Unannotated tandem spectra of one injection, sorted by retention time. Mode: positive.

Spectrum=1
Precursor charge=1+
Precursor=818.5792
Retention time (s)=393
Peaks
- 619.6471, 4
- 633.6865, 100
- 634.5788, 6
- 731.5204, 19
- 732.9626, 5
- 758.8436, 4
- 781.7960, 8
- 783.6058, 7
- 797.6046, 5
- 800.1119, 20

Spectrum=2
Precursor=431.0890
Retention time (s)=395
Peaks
- 208.8544, 10
- 210.9185, 4
- 318.8834, 45
- 320.8800, 100
- 413.1576, 4

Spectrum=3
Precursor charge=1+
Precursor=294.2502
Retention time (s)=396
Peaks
- 113.0695, 3
- 142.0955, 10
- 154.0953, 100
- 195.1463, 46
- 224.1725, 33
- 277.0738, 6
- 294.2502, 70

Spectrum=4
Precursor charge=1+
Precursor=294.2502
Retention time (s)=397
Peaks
- 154.0437, 26
- 195.1387, 10
- 212.2183, 2
- 223.1892, 2
- 224.0991, 100
- 276.2299, 6
- 277.1148, 3

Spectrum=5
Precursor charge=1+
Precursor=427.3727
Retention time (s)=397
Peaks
- 101.0583, 50
- 111.0425, 100
- 129.0528, 67
- 147.0629, 7
- 269.2058, 7
- 289.9674, 2
- 318.8446, 2
- 334.3882, 2
- 337.6594, 2
- 380.2705, 3

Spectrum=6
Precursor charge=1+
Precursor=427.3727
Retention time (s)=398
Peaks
- 111.0830, 4
- 129.0135, 11
- 269.1531, 100
- 287.1772, 29
- 369.3287, 3
- 374.2041, 3
- 409.2542, 5
- 410.2745, 4

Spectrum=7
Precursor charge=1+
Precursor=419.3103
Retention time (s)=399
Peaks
- 127.0814, 51
- 148.9473, 10
- 275.0905, 100
- 293.0914, 35
- 359.0532, 7
- 383.2661, 6
- 384.2692, 7
- 387.1939, 5
- 401.2352, 21
- 402.2752, 17

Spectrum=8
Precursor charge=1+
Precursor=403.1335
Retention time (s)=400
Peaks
- 114.0999, 18
- 283.2534, 18
- 318.2567, 14
- 329.1362, 13
- 340.2969, 20
- 341.0495, 14
- 342.9590, 13
- 384.3585, 57
- 385.2810, 100
- 386.2144, 20

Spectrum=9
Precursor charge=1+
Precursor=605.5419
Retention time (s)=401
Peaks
- 95.0843, 40
- 97.0999, 25
- 109.0997, 32
- 111.1154, 15
- 121.0994, 17
- 123.1151, 18
- 135.1150, 20
- 149.1303, 9
- 265.2486, 25
- 605.5413, 100

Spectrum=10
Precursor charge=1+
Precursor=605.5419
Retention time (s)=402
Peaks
- 265.1815, 34
- 321.3046, 10
- 507.3309, 10
- 531.5534, 13
- 546.3210, 17
- 547.3683, 37
- 573.7930, 11
- 587.2452, 22
- 588.3159, 29
- 605.5405, 100

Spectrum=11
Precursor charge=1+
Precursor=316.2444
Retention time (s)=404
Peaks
- 85.0472, 11
- 155.1467, 7
- 257.0909, 100
- 281.1143, 2
- 298.0953, 14
- 299.0597, 7

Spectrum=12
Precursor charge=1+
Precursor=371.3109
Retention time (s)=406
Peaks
- 101.0585, 32
- 111.0426, 65
- 116.9665, 29
- 129.0529, 57
- 138.9912, 9
- 147.0629, 10
- 195.0332, 100
- 268.2598, 44
- 268.9453, 8
- 285.0066, 10

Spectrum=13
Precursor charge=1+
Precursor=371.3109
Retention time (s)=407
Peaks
- 128.9673, 29
- 146.9858, 20
- 241.0687, 29
- 259.1302, 100
- 268.2625, 17
- 312.0853, 3
- 329.0195, 7
- 353.1541, 16
- 354.2443, 6
- 355.0735, 24

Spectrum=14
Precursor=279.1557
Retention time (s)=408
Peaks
- 149.0719, 23
- 165.1160, 5
- 167.1027, 9
- 183.1411, 7
- 205.0298, 100
- 222.2435, 6
- 243.0992, 10
- 251.1965, 6
- 261.1965, 60
- 262.2286, 6

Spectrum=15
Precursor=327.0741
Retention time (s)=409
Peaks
- 174.9539, 6
- 207.1475, 3
- 228.2680, 5
- 250.9906, 100
- 253.0257, 10
- 267.0913, 5
- 282.2187, 3
- 283.2901, 3
- 291.2171, 2
- 309.1515, 26

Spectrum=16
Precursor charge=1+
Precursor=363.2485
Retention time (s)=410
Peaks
- 99.0631, 30
- 148.9517, 21
- 247.0336, 100
- 265.2066, 23
- 287.1929, 6
- 303.3609, 5
- 321.1843, 4
- 345.2750, 26
- 346.2056, 11
- 355.1569, 5

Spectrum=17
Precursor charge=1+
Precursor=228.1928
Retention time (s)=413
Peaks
- 109.0634, 2
- 151.1306, 3
- 175.1029, 38
- 193.0863, 86
- 210.1218, 14
- 211.1104, 100

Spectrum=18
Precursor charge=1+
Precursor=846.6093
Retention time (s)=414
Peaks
- 562.2341, 10
- 564.1752, 19
- 605.5983, 6
- 639.6659, 4
- 661.5759, 100
- 679.8094, 4
- 759.5232, 10
- 810.4653, 5
- 828.4297, 7
- 829.5511, 4

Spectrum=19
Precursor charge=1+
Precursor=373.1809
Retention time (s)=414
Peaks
- 101.0585, 10
- 111.0427, 46
- 129.0530, 10
- 141.0893, 2
- 169.0835, 20
- 187.0939, 100
- 227.1244, 10
- 245.1350, 4
- 373.1807, 14

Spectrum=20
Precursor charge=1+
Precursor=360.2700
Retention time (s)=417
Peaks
- 85.1135, 19
- 145.0712, 44
- 226.1780, 21
- 283.2852, 29
- 288.2846, 33
- 299.8593, 22
- 301.2145, 100
- 302.2285, 16
- 342.0771, 39
- 343.2879, 67

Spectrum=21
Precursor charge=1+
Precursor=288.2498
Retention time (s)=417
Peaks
- 106.0848, 100
- 177.0648, 6
- 178.0681, 20
- 227.1969, 44
- 233.0689, 2
- 270.2387, 4
- 288.2490, 8

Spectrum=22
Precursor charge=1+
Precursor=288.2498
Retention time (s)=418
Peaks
- 106.0728, 100
- 178.0553, 8
- 211.0989, 4
- 225.0214, 4
- 227.2048, 36
- 229.2143, 5
- 253.1372, 6
- 260.1427, 3
- 270.3076, 15
- 271.1764, 14

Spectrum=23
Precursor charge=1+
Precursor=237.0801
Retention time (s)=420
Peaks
- 105.0322, 3
- 116.9665, 87
- 131.0475, 3
- 134.9768, 10
- 159.0419, 6
- 191.0829, 28
- 195.0333, 100
- 209.0931, 21
- 219.0774, 9
- 227.9221, 4

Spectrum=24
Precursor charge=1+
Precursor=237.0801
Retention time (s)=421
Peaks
- 163.1356, 2
- 177.0924, 5
- 191.0665, 12
- 194.9727, 100
- 201.2315, 5
- 209.1056, 11
- 219.1278, 27

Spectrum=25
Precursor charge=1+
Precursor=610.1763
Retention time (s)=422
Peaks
- 149.0426, 14
- 221.0810, 25
- 239.0915, 11
- 281.0469, 14
- 285.0056, 26
- 299.0578, 18
- 355.0649, 100
- 400.9776, 10
- 415.0302, 7
- 418.9883, 6

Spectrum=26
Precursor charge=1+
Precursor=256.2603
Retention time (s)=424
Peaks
- 192.2375, 8
- 196.0661, 16
- 199.1299, 9
- 213.9167, 7
- 214.9474, 10
- 220.1114, 19
- 221.1590, 12
- 238.0829, 100
- 239.1676, 51
- 239.9774, 80

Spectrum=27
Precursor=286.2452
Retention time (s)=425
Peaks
- 97.0038, 5
- 111.0190, 2
- 135.0190, 2
- 177.0651, 100
- 235.0484, 11

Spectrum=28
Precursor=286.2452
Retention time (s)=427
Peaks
- 177.0097, 12
- 226.1854, 11
- 227.1835, 5
- 229.1193, 6
- 243.2564, 5
- 244.7271, 10
- 251.2792, 14
- 254.1225, 10
- 268.1315, 33
- 269.2234, 100

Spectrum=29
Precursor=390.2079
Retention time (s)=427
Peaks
- 113.0582, 12
- 118.0406, 4
- 128.9515, 4
- 158.0061, 2
- 185.8756, 2
- 211.0721, 100
- 239.9779, 3
- 247.8444, 2
- 371.9329, 2
- 384.0637, 2

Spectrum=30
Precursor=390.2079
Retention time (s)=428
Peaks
- 167.1694, 8
- 211.0670, 62
- 295.1886, 7
- 305.2229, 9
- 329.1401, 12
- 345.1681, 18
- 348.0386, 7
- 372.2291, 83
- 373.1839, 100
- 373.8015, 12

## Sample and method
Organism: Homo sapiens
MS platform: LTQ Orbitrap Velos
Strain: Calu-3
Method: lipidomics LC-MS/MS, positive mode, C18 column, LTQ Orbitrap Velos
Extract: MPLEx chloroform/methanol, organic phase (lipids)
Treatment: pandemic H1N1 influenza virus (Cal04)
Time: 0 h
Material: cultured lung cells, lipid extract
Project: Human Calu-3 cell lipidome response to H1N1
